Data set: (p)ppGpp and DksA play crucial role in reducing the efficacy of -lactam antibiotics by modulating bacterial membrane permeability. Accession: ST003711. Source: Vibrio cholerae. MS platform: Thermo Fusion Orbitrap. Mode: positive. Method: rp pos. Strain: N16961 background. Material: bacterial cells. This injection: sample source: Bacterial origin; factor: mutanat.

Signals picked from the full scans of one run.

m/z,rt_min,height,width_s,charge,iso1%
101.0962,1.99,2.7e4,181,-,-
111.0234,1.99,2.1e4,182,-,-
431.0858,1.99,6.0e3,57,-,-
300.0613,1.99,5.7e3,131,-,-
237.1849,1.99,4.4e3,32,-,-
222.1125,1.99,3.3e3,9,-,-
163.0390,1.99,3.0e3,18,-,-
266.0424,2.02,2.6e4,11,-,-
270.0138,2.02,1.7e4,9,-,-
141.0910,2.02,9.7e3,25,-,-
170.0812,2.02,5.2e3,11,-,-
153.0547,2.02,5.0e3,37,-,-
136.1203,2.02,4.6e3,34,-,-
151.9746,2.02,4.6e3,23,-,-
464.1313,2.02,4.4e3,9,-,-
594.1580,2.02,3.8e3,25,-,-
229.1799,2.02,3.6e3,30,-,-
148.9758,2.05,3.2e4,16,-,-
139.0503,2.05,1.7e4,14,-,-
130.9652,2.05,1.6e4,30,-,-
278.5726,2.05,1.5e4,25,-,-
203.0079,2.05,1.2e4,9,-,-
152.9975,2.05,1.1e4,110,-,-
156.1464,2.05,7.3e3,189,-,-
129.0546,2.05,5.5e3,27,-,-
158.0029,2.05,4.0e3,25,-,-
265.2163,2.05,3.9e3,16,-,-
391.1154,2.05,3.4e3,19,-,-
115.0503,2.05,3.4e3,21,-,-
104.0788,2.05,3.2e3,9,-,-
124.1202,2.05,3.0e3,16,-,-
277.1799,2.08,2.1e4,326,-,-
167.1067,2.08,1.1e4,96,-,-
183.1015,2.08,9.4e3,18,-,-
181.0262,2.08,9.1e3,9,-,-
198.0526,2.08,6.4e3,9,-,-
383.1677,2.08,4.3e3,23,-,-
70.0653,2.08,4.1e3,35,-,-
229.2163,2.11,9.5e3,124,-,-
163.1482,2.11,5.9e3,170,-,-
126.0550,2.11,5.9e3,156,-,-
237.1841,2.11,5.0e3,46,-,-
213.1486,2.11,4.7e3,110,-,-
206.1023,2.11,4.1e3,25,-,-
313.2141,2.11,3.9e3,74,-,-
465.1276,2.11,3.2e3,14,-,-
159.1380,2.14,1.0e4,198,-,-
212.0530,2.14,4.5e3,9,-,-
376.2596,2.14,4.2e3,48,-,-
161.9696,2.14,4.1e3,28,-,-
241.2050,2.14,4.0e3,42,-,-
225.0185,2.14,3.3e3,7,-,-
162.9978,2.17,2.3e4,9,-,-
218.9587,2.17,1.8e4,11,-,-
290.9798,2.17,1.7e4,7,-,-
207.0080,2.17,1.5e4,9,-,-
296.9895,2.17,1.4e4,7,-,-
373.1899,2.17,8.7e3,9,-,-
303.0063,2.17,8.1e3,7,-,-
188.1156,2.17,7.8e3,18,-,-
137.0962,2.17,7.3e3,197,-,-
214.0897,2.17,5.3e3,191,-,-
179.1066,2.17,5.3e3,32,-,-
173.0801,2.17,3.8e3,30,-,-
202.9863,2.20,3.3e4,11,-,-
279.0292,2.20,2.1e4,7,-,-
174.9914,2.20,1.8e4,11,-,-
271.2632,2.20,1.7e4,191,-,-
259.0299,2.20,1.7e4,7,-,-
115.0391,2.20,1.7e4,11,-,-
297.0398,2.20,1.3e4,7,-,-
221.0236,2.20,1.1e4,9,-,-
187.0087,2.20,1.1e4,11,-,-
286.0898,2.20,1.1e4,9,-,-
220.9969,2.20,1.0e4,9,-,-
415.0160,2.20,1.0e4,7,-,-
249.9771,2.20,9.1e3,9,-,-
357.0669,2.20,8.9e3,74,-,-
331.2844,2.20,8.6e3,248,-,-
256.9905,2.20,6.4e3,11,-,-
110.1046,2.20,6.2e3,48,-,-
156.9810,2.20,6.2e3,7,-,-
282.2793,2.20,4.5e3,19,-,-
208.9299,2.20,3.9e3,7,-,-
301.0586,2.20,3.5e3,42,-,-
264.1079,2.20,3.2e3,7,-,-
160.0969,2.20,2.9e3,27,-,-
246.0973,2.23,4.5e3,7,-,-
106.0042,2.23,4.1e3,110,-,-
97.0285,2.23,4.0e3,113,-,-
238.9799,2.23,4.0e3,7,-,-
337.0711,2.23,3.9e3,7,-,-
100.1122,2.23,3.7e3,23,-,-
463.1309,2.26,1.5e4,287,-,-
556.1380,2.26,4.6e3,9,-,-
155.1341,2.26,3.5e3,58,-,-
282.0506,2.26,3.3e3,19,-,-
348.0704,2.29,2.0e4,25,-,-
99.0442,2.29,8.5e3,298,-,-
255.1956,2.29,4.1e3,35,-,-
